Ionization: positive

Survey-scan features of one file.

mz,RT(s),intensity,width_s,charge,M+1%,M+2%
128.955,7,3.9e1,4,-,-,-
130.969,19,4.4e1,22,-,-,-
158.962,22,6.6e1,6,-,-,-
128.952,25,4.0e1,7,-,-,-
128.956,26,4.2e1,7,-,-,-
158.961,32,7.6e1,10,-,-,-
113.967,32,4.3e1,8,-,-,-
113.964,40,3.9e1,7,-,-,-
111.011,42,2.5e2,5,-,-,-
413.884,42,1.4e2,3,-,-,-
184.965,42,1.2e2,3,-,-,-
671.843,42,1.2e2,3,-,-,-
114.990,42,1.0e2,4,-,-,-
672.830,42,8.8e1,3,-,-,-
270.953,42,6.4e1,4,-,-,-
110.002,43,7.5e2,3,-,-,-
223.990,43,4.0e2,4,-,-,-
112.009,43,2.6e2,5,-,-,-
140.963,43,2.6e2,5,-,-,-
182.963,43,2.6e2,4,-,-,-
200.975,43,2.2e2,4,-,-,-
640.884,43,1.8e2,3,-,-,-
638.883,43,1.5e2,4,-,-,-
225.990,43,1.5e2,4,-,-,-
639.888,43,1.3e2,3,-,-,-
128.021,43,1.3e2,4,-,-,-
151.038,43,1.2e2,5,-,-,-
641.875,43,1.2e2,3,-,-,-
669.839,43,1.2e2,3,-,-,-
670.840,43,1.0e2,3,-,-,-
642.879,43,9.6e1,3,-,-,-
201.977,43,7.2e1,4,-,-,-
231.926,43,5.9e1,4,-,-,-
643.868,43,5.7e1,3,-,-,-
441.879,43,4.8e1,3,-,-,-
215.917,43,4.3e1,3,-,-,-
268.951,43,9.4e1,3,-,-,-
112.970,43,7.6e1,4,-,-,-
202.976,43,7.3e1,3,-,-,-
100.027,43,5.0e1,4,-,-,-
256.943,43,4.6e1,3,-,-,-
445.834,43,3.9e1,4,-,-,-
255.943,44,7.7e1,3,-,-,-
214.916,44,5.0e1,3,-,-,-
141.964,44,6.8e1,4,-,-,-
494.813,46,1.2e2,3,-,-,-
746.692,46,9.7e1,3,-,-,-
428.826,46,6.9e1,3,-,-,-
982.582,46,6.3e1,3,-,-,-
1166.487,46,5.8e1,3,-,-,-
832.654,46,4.9e1,3,-,-,-
208.889,47,4.1e2,3,-,-,-
510.786,47,3.1e2,3,-,-,-
426.825,47,2.2e2,3,-,-,-
444.796,47,1.6e2,3,-,-,-
512.785,47,1.2e2,3,-,-,-
762.677,47,1.1e2,3,-,-,-
930.593,47,9.1e1,2,-,-,-
914.605,47,7.9e1,3,-,-,-
780.644,47,7.7e1,3,-,-,-
578.773,47,7.3e1,3,-,-,-
274.875,47,7.0e2,4,-,-,-
526.759,47,5.6e2,4,-,-,-
190.913,47,2.6e2,2,-,-,-
358.836,47,1.7e2,3,-,-,-
610.725,47,1.5e2,3,-,-,-
380.770,47,1.0e2,2,-,-,-
946.563,47,8.9e1,2,-,-,-
364.796,47,8.8e1,2,-,-,-
1014.551,47,8.7e1,3,-,-,-
662.739,47,7.7e1,3,-,-,-
1184.478,47,7.0e1,3,-,-,-
702.643,47,6.6e1,3,-,-,-
1030.527,47,6.6e1,2,-,-,-
1020.519,47,6.6e1,3,-,-,-
1508.294,47,4.3e1,2,-,-,-
206.883,48,1.5e3,3,-,-,-
122.924,48,9.9e2,3,-,-,-
292.849,48,7.7e2,3,-,-,-
542.733,48,5.6e2,3,-,-,-
458.772,48,5.1e2,3,-,-,-
442.798,48,4.2e2,3,-,-,-
544.730,48,3.2e2,3,-,-,-
528.762,48,2.5e2,3,-,-,-
460.773,48,2.2e2,3,-,-,-
124.925,48,1.9e2,3,-,-,-
694.686,48,1.5e2,2,-,-,-
291.859,48,1.1e2,3,-,-,-
848.625,48,8.6e1,3,-,-,-
864.604,48,8.2e1,2,-,-,-
448.762,48,6.5e1,3,-,-,-
1023.545,48,4.9e1,3,-,-,-
1436.364,48,3.8e1,2,-,-,-
185.034,49,6.1e2,2,-,-,-
174.895,50,1.2e2,4,-,-,-
175.121,50,6.7e1,4,-,-,-
147.077,50,2.7e2,4,-,-,-
130.048,51,4.4e2,4,1,11,-
186.019,51,7.0e1,3,-,-,-
120.068,51,4.7e1,3,-,-,-
148.059,51,5.1e2,3,-,-,-
102.056,51,1.3e2,3,-,-,-
104.072,51,8.9e1,2,-,-,-
258.113,51,7.9e1,3,-,-,-
149.066,51,5.2e1,3,-,-,-
104.107,53,1.7e2,4,-,-,-
203.054,53,8.0e1,4,-,-,-
455.118,53,1.7e2,2,-,-,-
138.054,54,3.0e2,3,-,-,-
293.066,55,3.3e2,2,-,-,-
265.018,55,4.5e1,7,-,-,-
263.018,55,4.2e2,2,-,-,-
116.070,55,2.9e2,3,-,-,-
490.180,56,2.1e2,7,-,-,-
148.062,56,2.1e2,6,-,-,-
489.196,56,1.2e2,5,-,-,-
161.095,56,5.6e1,3,-,-,-
543.134,56,8.9e2,2,1,15,13
343.127,56,3.9e2,2,-,-,-
127.040,56,3.4e2,4,-,-,-
335.066,56,3.2e2,2,-,-,-
685.244,56,1.6e2,3,-,-,-
1047.306,56,9.5e1,3,-,-,-
867.258,56,8.5e1,2,-,-,-
384.085,56,6.8e1,4,-,-,-
261.044,56,5.1e1,9,-,-,-
325.113,57,7.7e2,3,-,-,-
127.038,57,3.3e2,3,-,-,-
348.071,57,3.2e2,3,-,-,-
705.184,57,2.6e2,3,-,-,-
145.051,57,2.6e2,3,-,-,-
276.122,57,2.4e2,3,-,-,-
277.111,57,9.7e1,3,-,-,-
123.056,57,8.8e1,2,-,-,-
900.208,57,5.6e1,3,-,-,-
109.029,57,5.2e1,3,-,-,-
883.769,57,4.4e1,2,-,-,-
432.172,57,4.2e1,3,-,-,-
883.255,57,8.9e1,3,-,-,-
712.196,57,8.8e1,4,2,58,-
1407.442,57,7.0e1,5,1,62,-
1054.316,57,5.7e1,3,-,-,-
558.090,57,4.5e1,5,-,-,-
514.130,57,4.3e1,3,-,-,-
1209.342,57,3.8e1,4,-,-,-
381.069,58,2.7e3,6,-,-,-
365.105,58,7.9e2,6,-,-,-
382.084,58,5.8e2,6,-,-,-
383.082,58,4.6e2,6,-,-,-
723.198,58,3.1e2,5,1,26,12
707.219,58,2.0e2,5,-,-,-
366.113,58,1.2e2,7,-,-,-
476.165,58,1.2e2,7,1,24,-
541.134,58,8.8e1,5,1,36,-
738.161,58,1.6e2,5,1,59,23
576.102,58,8.5e1,6,-,-,-
837.135,59,5.6e1,6,-,-,-
275.996,59,5.3e1,5,-,-,-
859.124,59,4.3e1,5,-,-,-
396.042,60,7.7e1,10,1,40,-
460.207,61,6.9e1,2,1,22,-
118.088,61,6.6e1,5,-,-,-
277.972,67,7.6e1,6,-,-,-
247.043,67,5.2e1,4,-,-,-
322.973,67,3.8e1,3,-,-,-
365.110,67,8.6e1,8,-,-,-
276.124,71,3.7e1,4,-,-,-
275.998,72,3.7e1,6,-,-,-
141.959,75,4.2e1,7,-,-,-
118.087,77,8.3e1,4,-,-,-
348.071,78,4.1e2,3,-,-,-
146.092,78,8.7e1,3,-,-,-
185.008,81,8.2e1,7,-,-,-
150.060,86,1.1e2,5,-,-,-
462.983,88,7.6e1,3,1,36,-
125.025,88,4.6e1,5,-,-,-
169.014,89,1.9e2,3,-,-,-
242.992,89,1.3e2,4,-,-,-
227.017,89,7.3e1,4,-,-,-
113.025,89,7.1e1,4,-,-,-
449.976,89,7.1e1,2,-,-,-
222.064,89,5.5e1,4,-,-,-
143.036,89,3.9e1,6,-,-,-
437.977,89,1.7e2,3,-,-,-
322.090,89,5.7e1,4,-,-,-
227.022,89,5.1e1,5,-,-,-
440.988,89,4.9e1,3,-,-,-
338.097,89,4.3e1,3,-,-,-
337.090,90,2.1e2,3,2,25,-
393.985,90,2.0e2,4,-,-,-
129.018,90,1.6e2,4,-,-,-
139.003,90,1.4e2,4,-,-,-
111.010,90,5.4e1,3,-,-,-
215.017,90,4.6e1,2,-,-,-
157.015,90,4.3e1,6,-,-,-
130.051,95,6.0e1,5,-,-,-
158.962,95,4.4e1,4,-,-,-
228.971,98,5.5e1,4,-,-,-
165.057,101,1.2e2,8,-,-,-
123.046,101,1.1e2,7,-,-,-
